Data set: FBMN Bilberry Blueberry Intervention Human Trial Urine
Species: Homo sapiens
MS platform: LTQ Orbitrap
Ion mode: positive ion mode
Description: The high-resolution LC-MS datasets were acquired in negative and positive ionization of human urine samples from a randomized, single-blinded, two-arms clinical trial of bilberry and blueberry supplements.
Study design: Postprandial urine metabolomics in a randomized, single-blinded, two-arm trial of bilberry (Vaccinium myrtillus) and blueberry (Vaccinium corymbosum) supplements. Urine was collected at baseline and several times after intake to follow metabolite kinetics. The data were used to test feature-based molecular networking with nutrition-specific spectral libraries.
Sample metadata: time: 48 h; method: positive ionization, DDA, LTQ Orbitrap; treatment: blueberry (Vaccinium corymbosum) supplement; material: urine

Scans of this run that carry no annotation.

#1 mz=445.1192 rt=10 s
120.0785 14
131.1638 9
131.1725 13
142.9047 9
172.9143 8
195.9020 7
195.9298 17
195.9483 14
196.0070 17
196.0580 16
196.0770 8
196.1081 13
196.1295 9
196.1877 11
200.1512 20
270.1759 21
279.7595 6
298.3419 5
323.8693 6
323.9973 9
324.2022 7
341.0196 17
341.0646 49
341.1777 8
342.9708 15
346.6584 7
352.8842 17
397.2430 7
409.2610 13
429.0884 100

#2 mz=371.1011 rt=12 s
93.8677 8
93.8736 13
93.8938 17
93.9015 18
93.9138 19
93.9440 12
93.9541 17
93.9658 9
93.9749 10
94.0035 14
94.0300 9
107.0444 7
120.0753 7
131.1410 15
131.1523 10
131.1624 13
132.8627 6
143.0131 11
168.0475 10
195.8884 13
195.9298 11
195.9716 16
196.0396 11
196.0692 9
196.0885 15
196.1497 8
196.1669 8
200.1513 21
323.9427 9
324.1462 7
341.0245 7
341.0753 52
341.1856 8
342.9479 17
348.9194 8
355.0692 100

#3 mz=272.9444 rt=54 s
90.9762 15
93.9552 6
93.9711 7
93.9763 16
93.9854 11
93.9905 10
94.0023 7
94.0198 11
94.0313 10
94.0484 9
94.0577 5
94.0760 10
94.0817 9
94.1023 9
94.1084 5
94.8921 5
120.0978 12
128.0688 6
168.0602 6
170.9656 5
172.9402 6
196.0518 11
196.0948 8
196.1366 9
196.1677 7
196.1833 7
196.2004 8
196.2301 8
196.2531 7
200.1491 14
204.9564 100
212.9100 22
225.1221 12
226.9005 98
244.9115 10
270.2202 14

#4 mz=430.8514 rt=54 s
120.0883 6
196.0741 6
196.1257 6
196.1662 5
196.1985 4
196.2273 7
200.1486 5
226.9518 9
270.1985 8
304.8939 7
341.0213 19
342.9689 5
352.9140 7
362.8636 100
362.9247 20
384.8037 14
384.8558 17
409.2971 5

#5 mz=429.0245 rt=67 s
120.0794 5
196.1155 5
196.1381 5
196.1696 4
196.1915 8
196.2084 4
196.2358 5
196.2493 5
200.1484 8
236.9979 100
270.1769 8
318.9225 9
341.0171 21
341.0781 20
341.1219 5
342.9581 7
352.8861 6
359.0265 13
409.2646 7
411.0005 4

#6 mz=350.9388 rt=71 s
88.0268 8
93.9299 8
93.9421 13
93.9516 13
93.9567 16
93.9765 14
93.9822 17
94.0011 12
94.0114 9
94.0296 8
94.0357 9
94.0500 13
94.0606 11
94.0765 9
94.0859 9
120.0831 7
158.9122 74
196.0079 10
196.0290 8
196.0520 12
196.0804 13
196.1190 10
196.1300 12
196.1752 9
196.2227 7
200.1487 17
230.9904 16
252.9718 100
270.1803 11
307.0398 11
333.0074 11
341.0226 8
341.0610 41
341.1632 8
342.9504 14
348.8796 8

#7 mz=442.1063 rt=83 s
120.0780 13
131.1662 7
142.9026 9
168.0548 9
172.9119 7
195.9368 8
195.9536 15
195.9946 12
196.0308 9
196.0571 12
196.0762 11
196.0932 9
196.1166 14
196.1968 9
200.1463 17
210.8031 5
213.1260 6
250.0678 6
266.1369 10
270.1738 15
282.3517 5
285.0690 100
309.0730 6
313.0648 12
324.0892 9
324.2099 8
340.9383 7
340.9959 8
341.0502 48
341.1010 9
342.9651 14
348.9194 7
352.8784 13
392.0367 5
409.2571 13
424.0610 14

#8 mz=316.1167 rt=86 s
93.9139 6
93.9322 7
93.9403 11
93.9455 5
93.9550 6
93.9600 8
93.9661 9
93.9747 5
93.9844 9
93.9962 5
94.0137 5
94.0225 6
94.0357 7
94.0436 5
94.0616 6
94.0710 5
94.0899 5
120.0968 5
140.0702 7
143.0101 5
195.9555 6
195.9771 9
196.0178 8
196.0490 8
196.0806 5
196.0973 6
196.1387 7
196.1917 5
196.2224 7
200.1477 11
227.0660 100
270.1121 5
280.0417 6
280.0927 8
298.0555 51
298.1036 73

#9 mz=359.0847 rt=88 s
93.9296 7
93.9409 4
93.9559 6
93.9628 5
93.9884 5
94.0164 5
183.0054 17
183.0509 22
195.9914 4
196.0087 4
196.0672 5
196.1264 5
200.1472 5
214.9951 19
270.2026 4
341.0727 100
342.9748 4

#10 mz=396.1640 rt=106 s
120.0851 7
151.0612 73
196.0555 10
196.0853 4
196.1131 5
196.1343 6
196.2107 5
196.2502 4
200.1444 7
270.1918 9
283.1033 100
324.0567 4
324.2149 5
341.0328 22
342.9604 6
348.9154 4
352.8978 6
378.1393 30

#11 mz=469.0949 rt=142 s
120.0834 11
142.9090 8
168.0410 8
196.1051 16
196.1356 11
196.1834 16
196.2076 9
196.2470 11
200.1441 16
248.2758 5
270.1868 12
293.0626 100
324.1459 7
324.2687 6
324.2973 6
340.9809 48
342.9407 13
352.8923 14
409.2675 10
466.7839 22

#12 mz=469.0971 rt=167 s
120.0794 11
148.8578 5
172.9186 6
196.1179 14
196.1366 13
196.1498 7
196.1668 10
196.1856 7
196.1977 12
196.2246 10
196.2426 16
200.1440 17
250.1100 6
270.1727 10
279.1653 7
281.3176 6
281.8324 6
287.0286 6
293.0627 100
304.2053 6
324.3643 8
340.9356 9
340.9971 10
341.0392 47
341.1479 11
342.9641 17
348.9017 11
352.8912 9
441.5265 6
462.4394 6
466.8125 24

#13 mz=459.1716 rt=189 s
194.0260 6
196.1960 7
197.0920 36
200.1388 7
283.0739 13
298.1387 8
326.1342 100
340.9630 5
341.0140 17
342.9586 6
441.1616 13

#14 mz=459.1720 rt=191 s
120.1032 5
120.1107 4
168.0547 4
194.0270 20
196.1108 4
196.1419 9
196.1751 6
196.1906 4
196.2321 8
197.0922 33
200.1400 10
250.1940 4
270.2271 5
270.2491 6
283.0749 43
298.1387 6
324.2147 7
324.3805 5
326.1345 100
340.9809 5
341.0337 27
341.1331 4
342.9661 9
348.9314 6
352.9615 5
409.3515 6
441.1635 14

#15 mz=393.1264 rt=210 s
120.0840 4
196.1007 6
196.1313 5
196.2485 5
197.0666 100
200.1418 6
216.0877 17
270.1883 6
300.1084 45
333.1283 5
341.0304 16
342.9700 5
361.1250 10
375.1401 17

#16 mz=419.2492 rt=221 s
120.0815 4
191.0886 8
192.0956 20
193.1011 10
196.1146 5
196.1318 5
196.2089 9
200.1419 8
210.1283 100
270.1817 8
324.3247 5
341.0161 5
341.0663 19
352.8886 6
409.2646 6

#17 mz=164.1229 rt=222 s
54.9648 11
54.9682 16
54.9708 18
54.9765 10
54.9800 16
54.9829 21
54.9855 8
54.9878 13
54.9920 13
54.9972 11
54.9996 9
55.0020 16
55.0048 12
55.0063 14
55.0097 17
55.0149 12
55.0222 11
55.0262 15
55.0331 8
55.0369 11
55.0451 9
55.0487 10
55.0570 8
55.0606 9
55.0723 9
94.0159 12
94.0484 8
94.0656 8
120.0796 7
122.0267 100
134.0906 10
136.1058 83
137.1120 97
145.0841 13
146.0268 38
146.0902 20

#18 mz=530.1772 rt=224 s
188.0703 76
196.1264 4
196.1453 6
196.2212 4
200.1427 6
205.0969 100
270.2027 5
341.0597 18
342.9660 5
466.8162 8

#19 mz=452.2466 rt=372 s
120.0875 6
138.8781 4
143.8162 4
168.0432 6
172.9264 5
196.1447 6
196.1638 10
196.2004 7
196.2238 4
196.2413 8
200.1394 12
250.2821 4
270.1662 4
270.1986 7
295.2032 5
313.2146 5
324.2581 5
324.3818 8
331.2267 100
340.1653 15
340.9637 8
341.0287 31
341.0944 4
342.9422 10
348.9154 6
352.8634 5
352.9008 7
409.2794 7
435.2194 80

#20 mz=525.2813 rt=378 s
146.9034 6
168.0499 7
172.9283 10
196.2205 18
200.1391 21
209.0536 6
232.2433 6
253.1956 25
270.1688 7
270.2014 18
271.2050 29
283.3107 7
289.2137 7
324.6709 8
341.0877 44
341.1317 15
342.9529 18
348.9075 8
349.2486 100
352.9137 18
383.8484 7
409.2964 12
429.2286 13
447.2372 49
466.8001 25
474.8942 9
480.3486 10
491.9724 7

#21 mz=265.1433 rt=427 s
88.1007 6
93.9879 8
93.9931 9
94.0013 6
94.0139 16
94.0194 12
94.0277 18
94.0411 15
94.0491 17
94.0663 8
94.0746 12
94.1035 14
94.1251 9
94.1316 11
94.8812 12
97.0496 5
120.0823 15
162.0777 6
170.9707 8
172.1899 7
196.1371 11
196.1534 14
196.1703 7
196.1918 20
196.2194 9
196.2499 10
200.1369 20
229.1576 15
244.8072 6
247.0962 8
247.1325 96
247.1689 100
248.0931 7

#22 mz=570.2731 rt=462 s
172.9141 5
181.9155 4
196.1443 4
196.1684 10
196.1878 11
196.2054 9
196.2189 8
200.1358 16
250.2262 5
255.2103 79
258.8248 4
270.1802 13
273.2202 19
279.6901 5
283.8739 4
308.7094 6
340.6580 5
340.8536 4
340.9109 8
341.0101 18
341.0508 33
342.9572 11
348.9165 7
352.8860 12
409.2069 5
409.2700 9
410.3001 5
431.2416 46
440.1725 5
449.2532 100
466.8015 24
474.9108 12
480.3188 7
510.4807 4
536.6340 4
562.8657 4

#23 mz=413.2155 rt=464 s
120.0812 7
142.9074 6
157.1823 5
168.0490 5
170.9762 4
196.1776 8
196.2010 5
196.2207 6
196.2510 9
200.1366 10
237.1461 19
237.1848 44
270.1819 13
282.3106 4
319.2368 5
320.2450 33
324.4026 7
337.2525 13
338.2558 100
341.0511 32
341.1614 5
342.9529 10
348.9270 6
352.8895 11
395.2047 18
409.2641 7

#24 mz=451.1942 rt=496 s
120.0863 8
172.9223 4
196.2107 7
200.1360 10
270.1926 10
275.1620 100
283.7757 4
324.6798 5
340.9641 4
341.0266 5
341.0782 26
341.1819 4
342.9541 9
348.9100 5
352.9051 10
409.2862 7

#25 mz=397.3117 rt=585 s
120.0780 5
200.1314 9
270.1782 6
335.2191 100
341.1285 19
342.9440 6
352.8785 5
379.3134 14

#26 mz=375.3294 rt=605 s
94.0342 4
94.0598 8
94.0752 5
94.0810 4
94.0866 5
94.0928 4
94.1088 5
94.1276 4
120.0753 4
196.2081 4
196.2251 5
200.1329 6
211.2056 22
270.1708 6
313.2368 100
341.1178 16
342.9493 5
348.9012 4
352.8727 5

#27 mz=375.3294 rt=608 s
94.0616 5
211.2055 24
313.2370 100
341.0899 11
342.9581 4

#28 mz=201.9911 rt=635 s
54.9940 14
54.9971 12
55.0052 32
55.0080 29
55.0126 21
55.0145 19
55.0170 23
55.0198 32
55.0251 30
55.0339 19
55.0371 21
55.0424 10
55.0464 23
55.0490 32
55.0523 16
55.0564 31
55.0594 25
55.0619 13
55.0637 12
55.0662 10
55.0689 10
55.0715 9
55.0732 18
55.0783 27
55.0817 11
55.0852 13
94.0572 8
94.0747 14
94.0816 19
94.0919 16
94.1207 9
94.8716 9
120.0713 12
160.9642 100
196.2493 10
200.1288 17

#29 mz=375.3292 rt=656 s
93.0204 6
94.0351 6
94.0453 11
94.0506 19
94.0590 10
94.0664 8
94.0738 18
94.0824 16
94.1050 16
94.1183 6
94.1259 8
143.0289 7
158.8544 6
173.0692 11
196.2001 8
196.2262 12
200.1315 18
204.1383 5
211.2055 23
228.2421 6
247.2001 6
281.7068 7
313.2369 100
341.0248 9
341.1541 42
341.2000 12
342.9510 18
348.9109 10
353.1891 10
353.2173 9
361.7988 6

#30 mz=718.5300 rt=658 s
196.1998 5
196.2216 6
200.1312 8
270.1708 8
287.2550 6
341.0207 6
341.0795 5
341.1277 24
342.9434 7
352.8763 8
409.2570 6
466.7829 11
474.9003 6
480.3000 5
547.3336 9
571.5967 19
636.2259 5
672.1581 16
683.8490 6
691.6473 5
701.5049 100

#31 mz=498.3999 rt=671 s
170.9710 6
196.1281 6
196.1577 8
196.1741 7
196.2032 10
196.2431 11
200.1262 12
211.9978 4
249.9793 4
270.1866 9
327.2017 5
340.9935 6
341.1012 33
342.9692 10
352.8384 5
352.8916 6
353.1403 4
409.2596 6
409.2939 5
466.8170 15
474.9144 10
481.3729 100

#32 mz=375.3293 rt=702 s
94.0021 11
94.0141 13
94.0228 11
94.0282 12
94.0414 12
94.0525 18
94.0687 9
94.0799 15
94.1085 15
94.1211 12
94.1270 8
94.9490 7
168.0599 7
173.0424 10
196.1136 7
196.1560 12
196.1771 10
196.1944 16
200.1290 17
211.2063 23
216.8935 7
303.1964 7
313.2372 100
341.0415 13
341.0960 14
341.1434 47
341.2501 9
342.8492 7
342.9475 13
348.9001 9
353.1493 19

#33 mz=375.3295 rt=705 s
93.9747 7
93.9837 9
93.9916 8
94.0008 17
94.0079 15
94.0159 10
94.0261 15
94.0356 21
94.0467 10
94.0590 12
94.0705 8
94.0882 17
94.1062 7
94.1157 15
94.1256 8
94.1299 9
94.9577 8
115.0180 6
143.0244 10
168.0553 7
196.1222 13
196.1592 10
196.1742 11
196.2112 13
196.2276 8
196.2412 9
200.1307 15
211.2065 19
238.7538 7
313.2372 100
324.3507 10
341.1463 52
342.9418 12
342.9830 12
348.8994 8
353.1805 15
